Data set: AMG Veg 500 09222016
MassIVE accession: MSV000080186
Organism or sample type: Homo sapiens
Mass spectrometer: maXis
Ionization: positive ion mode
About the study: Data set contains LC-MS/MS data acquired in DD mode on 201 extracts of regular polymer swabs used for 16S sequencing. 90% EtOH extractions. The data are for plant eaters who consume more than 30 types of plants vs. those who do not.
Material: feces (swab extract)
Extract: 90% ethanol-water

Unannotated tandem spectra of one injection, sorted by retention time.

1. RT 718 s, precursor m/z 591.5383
81.0673 (5), 83.0843 (6), 95.0864 (8), 96.0423 (3), 97.0630 (5), 97.1001 (12), 109.1002 (5), 111.1167 (6), 121.1047 (7), 123.1154 (3), 126.1353 (4), 129.0890 (4), 135.1170 (9), 137.1310 (4), 143.1081 (4), 147.1178 (4), 149.1336 (10), 151.1468 (3), 157.1225 (3), 163.1499 (3), 165.1638 (7), 177.1601 (4), 197.1559 (3), 209.1944 (4), 227.2002 (5), 245.2192 (3), 247.2455 (22), 248.2484 (9), 265.2534 (38), 266.2607 (10), 282.2475 (4), 304.2790 (4), 311.2931 (100), 312.2944 (6), 589.3544 (4), 589.5181 (32)

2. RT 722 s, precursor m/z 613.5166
89.0578 (9), 97.0640 (10), 99.0811 (10), 107.0824 (10), 109.0999 (10), 134.0916 (10), 144.0815 (13), 149.1310 (9), 156.1404 (8), 157.1177 (8), 161.1142 (8), 171.1059 (10), 181.1629 (10), 182.1078 (8), 185.1488 (7), 204.0788 (7), 227.2031 (8), 247.2366 (14), 262.2584 (13), 265.2508 (50), 266.2582 (19), 267.2691 (9), 271.2632 (8), 283.2596 (32), 299.2578 (9), 300.2412 (8), 311.2946 (46), 312.3010 (34), 384.7933 (11), 440.4046 (8), 540.8783 (11), 547.5259 (10), 610.5214 (11), 610.5619 (15), 611.5314 (16), 613.5195 (100)

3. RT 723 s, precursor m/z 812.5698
87.0434 (4), 117.0929 (3), 123.1166 (2), 184.0701 (11), 308.3005 (3), 311.2941 (17), 326.3059 (5), 534.5253 (6), 535.5251 (3), 551.5171 (2), 552.5350 (100), 553.5361 (27), 554.5543 (6), 651.5198 (3), 808.5465 (2), 810.5457 (3), 810.6353 (3)

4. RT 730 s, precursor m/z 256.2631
81.0697 (6), 85.1003 (6), 88.0782 (9), 109.0978 (9), 135.1183 (4), 165.1242 (9), 165.9961 (5), 188.1739 (6), 196.1246 (3), 197.1340 (5), 203.8774 (6), 208.0117 (6), 227.8913 (4), 237.1895 (12), 251.9094 (5), 256.2650 (100)

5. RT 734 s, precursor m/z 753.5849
99.0756 (2), 126.0179 (1), 128.0210 (2), 133.0861 (1), 151.1118 (1), 184.0725 (1), 190.8990 (1), 195.0003 (1), 199.1480 (1), 228.2016 (1), 255.2471 (1), 259.1968 (1), 283.2664 (1), 313.2763 (2), 313.3088 (2), 334.0592 (1), 338.2448 (1), 373.1600 (1), 389.3394 (1), 407.1920 (1), 420.9651 (1), 455.2339 (1), 479.3090 (2), 497.3545 (2), 525.3644 (1), 546.6415 (1), 563.5114 (1), 577.5169 (1), 577.7666 (1), 587.0081 (3), 679.4229 (1), 746.2215 (1), 748.1017 (1), 750.6367 (1), 751.4859 (1), 753.5825 (100)

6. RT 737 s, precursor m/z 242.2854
136.0119 (12), 195.1458 (15), 218.8798 (23), 218.9882 (5), 242.2858 (100)

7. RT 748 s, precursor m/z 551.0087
74.9379 (15), 115.9630 (42), 133.9725 (30), 151.9855 (10), 185.9478 (13), 237.9381 (11), 247.9354 (12), 265.9979 (13), 274.9646 (10), 303.9677 (10), 321.9334 (12), 404.0712 (10), 428.9305 (10), 431.5104 (13), 437.8889 (10), 441.4630 (15), 449.7999 (10), 468.7851 (10), 469.4771 (11), 470.4851 (10), 471.9909 (19), 472.9775 (15), 480.9945 (58), 482.9876 (11), 497.4724 (18), 505.7923 (11), 526.4831 (12), 526.9916 (29), 527.9874 (55), 528.2512 (10), 528.4951 (15), 528.9954 (12), 537.0010 (100), 537.5024 (12), 538.0024 (21), 538.5044 (10)

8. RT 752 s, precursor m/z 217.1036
110.9109 (12), 112.9070 (7), 119.9904 (14), 122.0632 (8), 131.9752 (16), 133.9313 (38), 135.9286 (17), 139.9866 (5), 142.0953 (17), 153.9354 (10), 169.9497 (48), 174.9523 (13), 175.0026 (16), 192.9651 (11), 197.0249 (11), 203.9477 (19), 206.2024 (6), 207.0123 (9), 217.1017 (100)

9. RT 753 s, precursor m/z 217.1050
94.9532 (6), 117.9792 (5), 126.9680 (10), 133.9293 (6), 133.9670 (10), 135.9240 (4), 148.9748 (7), 151.9398 (10), 154.9367 (4), 169.9531 (9), 181.0374 (7), 197.0995 (9), 210.0188 (6), 217.1048 (100)

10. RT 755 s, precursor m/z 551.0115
92.9473 (15), 95.0098 (27), 113.9630 (22), 115.9649 (50), 133.9691 (84), 135.9671 (24), 151.9789 (31), 155.9877 (29), 175.9870 (25), 201.9645 (19), 210.9216 (18), 217.0536 (17), 227.0386 (19), 243.9347 (20), 244.9353 (21), 247.9361 (84), 264.8653 (17), 310.8439 (18), 355.1673 (16), 377.2976 (16), 385.3151 (15), 424.8717 (16), 433.9749 (18), 436.9092 (15), 458.7544 (16), 481.4889 (16), 482.4902 (15), 513.4511 (18), 526.9996 (17), 527.4945 (20), 527.9899 (29), 529.2191 (15), 536.9986 (100), 538.0016 (36), 539.4960 (15), 547.1732 (18)

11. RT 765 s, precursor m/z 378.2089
116.9326 (8), 139.0184 (8), 144.9882 (7), 153.0366 (8), 165.0009 (9), 166.9829 (11), 177.0353 (13), 178.0099 (7), 189.0289 (9), 201.0241 (8), 205.0186 (14), 224.8935 (7), 227.2007 (7), 231.0527 (7), 243.0691 (10), 253.0686 (10), 266.1714 (11), 269.0808 (16), 286.8637 (7), 290.0960 (7), 314.8657 (7), 329.8621 (9), 331.1278 (7), 332.8601 (8), 333.1711 (13), 335.1715 (28), 336.1707 (15), 337.1826 (28), 339.1819 (7), 345.8409 (8), 350.8356 (8), 352.1683 (9), 352.8819 (11), 353.1737 (25), 355.1911 (100), 356.1988 (33)

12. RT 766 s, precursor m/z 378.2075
128.8695 (8), 145.9633 (10), 150.9972 (10), 155.0122 (17), 157.0147 (10), 159.0162 (13), 166.9807 (8), 172.0043 (11), 179.0523 (9), 182.9808 (10), 200.1283 (9), 205.0249 (18), 215.0520 (8), 226.0372 (9), 227.2003 (14), 228.2042 (10), 232.8477 (11), 252.0426 (8), 258.9248 (9), 274.8597 (12), 285.1369 (8), 305.9082 (8), 306.1215 (8), 310.0674 (11), 314.8468 (9), 331.8299 (11), 332.8642 (13), 333.1501 (19), 335.1650 (80), 336.1799 (25), 337.1828 (20), 338.1452 (9), 353.1761 (30), 354.9618 (9), 355.1956 (100), 356.1961 (35)

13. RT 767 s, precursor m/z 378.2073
83.0131 (7), 140.9991 (9), 143.9742 (6), 146.9915 (10), 150.0096 (6), 159.9882 (13), 164.9984 (10), 165.9715 (6), 180.8869 (6), 183.9961 (6), 189.0359 (11), 194.0192 (6), 195.1281 (6), 201.0352 (10), 204.2289 (9), 205.0151 (6), 205.0594 (6), 213.0029 (7), 215.0605 (6), 238.8623 (8), 255.0764 (7), 329.8293 (7), 331.9692 (6), 335.1663 (45), 336.1729 (8), 337.1775 (10), 338.1885 (10), 342.8217 (8), 344.9053 (8), 351.1589 (9), 352.1711 (7), 352.8676 (6), 353.1778 (12), 353.8336 (6), 355.1924 (100), 356.1955 (24)

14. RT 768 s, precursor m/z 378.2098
120.9788 (9), 140.9994 (12), 151.9946 (9), 155.0200 (6), 156.0210 (9), 165.0014 (9), 180.9827 (7), 183.8629 (10), 200.0083 (9), 210.0119 (7), 226.8486 (8), 227.2039 (12), 231.0836 (7), 232.0939 (8), 236.8729 (7), 258.8649 (7), 270.8549 (7), 286.1133 (7), 290.1075 (10), 314.8574 (11), 315.0144 (7), 324.8639 (7), 330.8224 (8), 332.8665 (13), 333.1419 (13), 335.1639 (70), 336.1767 (16), 336.7923 (10), 336.9797 (8), 337.1765 (23), 351.1592 (8), 353.1897 (20), 355.1948 (100), 356.1959 (17), 357.2023 (17), 376.2536 (8)

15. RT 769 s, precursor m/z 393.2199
128.9856 (7), 136.9537 (7), 140.9967 (7), 142.9994 (7), 145.9838 (8), 149.0206 (11), 149.1315 (7), 155.0187 (9), 157.0009 (7), 165.0364 (16), 183.0446 (7), 200.8066 (8), 226.8971 (7), 251.0878 (8), 257.0844 (11), 266.9114 (9), 272.9102 (11), 283.1078 (11), 302.7728 (7), 309.1507 (7), 325.1492 (14), 327.1740 (8), 329.1619 (10), 330.1733 (10), 341.7824 (8), 345.1716 (15), 347.1873 (100), 348.1541 (7), 348.8787 (13), 349.4030 (8), 350.8715 (8), 360.1480 (10), 365.0964 (7), 365.1376 (9), 365.1989 (47), 367.2076 (11)

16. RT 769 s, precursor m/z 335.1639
118.9771 (12), 146.9884 (17), 150.0080 (13), 151.0735 (14), 159.0140 (21), 162.0022 (14), 164.1939 (12), 166.9765 (13), 173.9149 (15), 179.0162 (20), 187.0079 (14), 187.9293 (13), 202.0308 (15), 211.0097 (14), 226.8914 (29), 227.0483 (20), 228.9007 (12), 229.0657 (15), 238.0658 (15), 240.9051 (29), 241.0604 (14), 244.0653 (16), 253.0721 (16), 266.8640 (29), 267.8778 (17), 268.0776 (23), 272.8461 (13), 282.9304 (23), 289.8768 (23), 310.7880 (15), 322.8647 (13), 328.9436 (20), 330.1196 (21), 333.1510 (70), 333.2146 (21), 335.1617 (100)

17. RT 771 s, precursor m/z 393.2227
108.9570 (15), 122.1063 (15), 166.9804 (15), 167.0332 (15), 179.8776 (15), 180.8856 (16), 185.0201 (16), 193.0646 (19), 204.9924 (14), 218.0396 (21), 227.0723 (14), 248.8811 (14), 253.0705 (17), 255.8833 (15), 264.1181 (21), 271.0890 (14), 271.1438 (17), 282.8889 (14), 303.1109 (32), 307.1291 (17), 310.9299 (15), 321.9176 (21), 325.1443 (21), 326.8193 (15), 327.1645 (15), 332.1599 (19), 345.1954 (14), 345.9898 (16), 346.1915 (20), 347.1883 (100), 349.1921 (24), 350.8683 (24), 362.1149 (15), 365.1801 (16), 370.2021 (15), 393.2179 (32)

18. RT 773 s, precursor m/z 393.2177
141.0365 (13), 142.9850 (14), 145.9822 (16), 149.0243 (28), 165.0373 (21), 167.0358 (14), 178.8663 (14), 179.0530 (17), 180.8986 (19), 180.9891 (13), 194.8869 (14), 215.9070 (15), 221.0570 (15), 223.0608 (19), 225.0441 (20), 228.8895 (26), 238.8678 (17), 254.8966 (28), 267.0959 (18), 280.0727 (15), 297.1191 (14), 304.8575 (14), 305.1193 (36), 311.1649 (14), 318.8404 (15), 327.1601 (34), 329.1758 (28), 330.1848 (14), 334.1538 (14), 347.1849 (100), 348.2077 (20), 348.8796 (23), 350.8749 (14), 363.2049 (19), 365.2066 (24), 370.2077 (28)

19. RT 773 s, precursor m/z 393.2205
109.9801 (13), 118.9800 (21), 130.8650 (13), 134.9678 (14), 142.9784 (12), 148.9908 (12), 149.0222 (13), 151.0199 (12), 160.9704 (14), 166.8938 (14), 180.0510 (14), 224.0718 (13), 225.8873 (13), 226.8894 (18), 253.0661 (13), 254.8878 (13), 289.3387 (14), 295.2042 (20), 309.1601 (14), 311.1624 (12), 312.1614 (12), 325.1393 (16), 326.8771 (12), 327.1654 (18), 329.1803 (38), 331.8339 (13), 332.8695 (13), 335.1702 (21), 343.8151 (17), 347.1885 (100), 348.8706 (13), 350.9041 (16), 351.8477 (13), 365.1946 (33), 366.2090 (12), 370.2046 (25)

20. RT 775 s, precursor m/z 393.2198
144.9910 (25), 145.9637 (14), 146.9744 (24), 149.0204 (42), 168.9943 (18), 177.0310 (14), 185.0563 (16), 186.9885 (14), 187.0416 (14), 190.8646 (14), 219.0930 (18), 236.8792 (14), 237.0045 (19), 254.0772 (17), 255.9500 (15), 267.1203 (15), 276.0817 (14), 305.1262 (14), 306.1239 (14), 309.7217 (14), 323.3451 (14), 325.1480 (15), 327.1667 (29), 329.1780 (33), 333.1839 (16), 340.8721 (14), 345.3456 (19), 346.8935 (14), 347.1861 (100), 348.1944 (24), 353.1764 (15), 361.8280 (15), 365.1954 (22), 366.2008 (25), 367.2015 (16), 370.2212 (19)

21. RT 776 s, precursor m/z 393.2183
116.9704 (14), 127.9915 (13), 138.9814 (12), 139.0171 (12), 141.0219 (11), 146.9910 (13), 149.0247 (14), 151.0210 (19), 167.0366 (16), 171.0456 (13), 173.0276 (12), 173.0614 (15), 179.0504 (11), 183.0293 (13), 189.0097 (15), 191.9892 (11), 192.0108 (15), 196.9025 (11), 207.0099 (11), 207.0599 (14), 258.9321 (12), 276.8744 (12), 284.9273 (16), 303.1920 (17), 305.1187 (19), 311.1280 (13), 325.1327 (36), 327.1639 (24), 329.1550 (17), 329.1792 (14), 336.1789 (12), 340.8334 (14), 342.2000 (18), 347.1850 (100), 348.2057 (14), 365.2007 (46)

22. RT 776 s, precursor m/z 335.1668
97.9465 (10), 113.9631 (13), 133.9694 (13), 144.9894 (23), 146.9943 (12), 151.0208 (17), 152.9983 (11), 159.9899 (17), 164.9981 (14), 173.9954 (10), 179.9839 (10), 180.0218 (12), 191.0181 (19), 193.0005 (17), 201.8660 (12), 203.0531 (15), 225.0277 (13), 227.2099 (21), 250.8905 (11), 260.0461 (15), 271.8646 (13), 280.8481 (10), 281.8690 (15), 283.0389 (13), 294.8734 (10), 298.3704 (12), 309.8922 (12), 312.8502 (14), 312.8805 (12), 321.3455 (13), 329.1844 (14), 329.7870 (12), 331.1559 (20), 333.1472 (52), 333.3304 (13), 335.1717 (100)

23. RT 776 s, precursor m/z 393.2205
84.9567 (13), 85.0630 (12), 90.9472 (11), 100.9675 (13), 105.0321 (15), 113.1077 (12), 143.0064 (13), 149.0229 (12), 150.9970 (12), 161.9549 (11), 169.0059 (13), 179.0469 (14), 191.0222 (11), 201.8672 (13), 213.0458 (11), 252.8946 (11), 253.8834 (11), 256.8760 (12), 266.9034 (11), 273.8596 (11), 278.8640 (12), 286.8830 (12), 308.8812 (14), 324.0474 (17), 325.1396 (19), 327.1703 (21), 329.1753 (39), 335.1822 (15), 341.3511 (11), 347.1886 (100), 348.8757 (12), 365.1939 (44), 366.1980 (14), 367.2025 (16), 367.3219 (11), 371.1890 (20)

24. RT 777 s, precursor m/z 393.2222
109.9755 (19), 131.9743 (15), 133.9739 (19), 138.9843 (15), 149.0238 (18), 167.0273 (15), 168.9770 (22), 175.0062 (15), 178.9320 (15), 201.0180 (20), 224.0195 (18), 239.0439 (20), 269.0807 (22), 270.0940 (20), 278.1226 (16), 279.8649 (15), 284.9196 (15), 291.1358 (20), 309.1511 (15), 313.3584 (17), 326.1860 (18), 327.1561 (17), 329.2032 (15), 330.1795 (20), 330.8343 (20), 346.7875 (20), 347.1892 (100), 348.1867 (24), 348.8709 (18), 359.0308 (17), 365.2011 (23), 366.3603 (15), 367.8594 (22), 370.2135 (22), 387.2227 (19), 390.7724 (16)

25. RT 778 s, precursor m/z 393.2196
90.9468 (14), 111.9813 (15), 127.9761 (17), 130.9775 (16), 131.0051 (19), 149.0204 (51), 150.0177 (13), 156.9043 (14), 166.9836 (18), 183.0474 (16), 187.0045 (17), 201.9968 (14), 208.0560 (14), 216.0603 (20), 233.0965 (15), 236.8851 (15), 239.0690 (16), 256.8781 (19), 307.1356 (15), 312.1754 (22), 326.1530 (23), 327.1803 (15), 329.1750 (37), 338.2607 (14), 338.4035 (21), 343.0515 (17), 345.1947 (30), 347.1872 (100), 347.6753 (15), 348.1916 (17), 348.8640 (14), 365.2064 (19), 365.8478 (19), 367.8727 (19), 370.2031 (14), 371.1937 (20)

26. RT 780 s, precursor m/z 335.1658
133.9668 (12), 135.9930 (10), 140.9987 (12), 144.9910 (13), 147.0102 (12), 150.9922 (16), 151.9908 (20), 159.0088 (18), 164.9982 (29), 165.9705 (11), 190.9542 (10), 193.1040 (11), 197.8908 (13), 204.8347 (10), 208.8824 (12), 228.2029 (12), 232.0931 (11), 243.0510 (12), 247.9202 (13), 250.9660 (11), 252.9114 (16), 266.8603 (30), 269.0443 (15), 273.0727 (12), 282.8697 (11), 283.1157 (11), 283.8861 (17), 293.1837 (17), 293.8533 (11), 295.1006 (16), 306.8637 (17), 312.8626 (16), 321.3758 (18), 331.1972 (11), 333.1496 (87), 335.1679 (100)
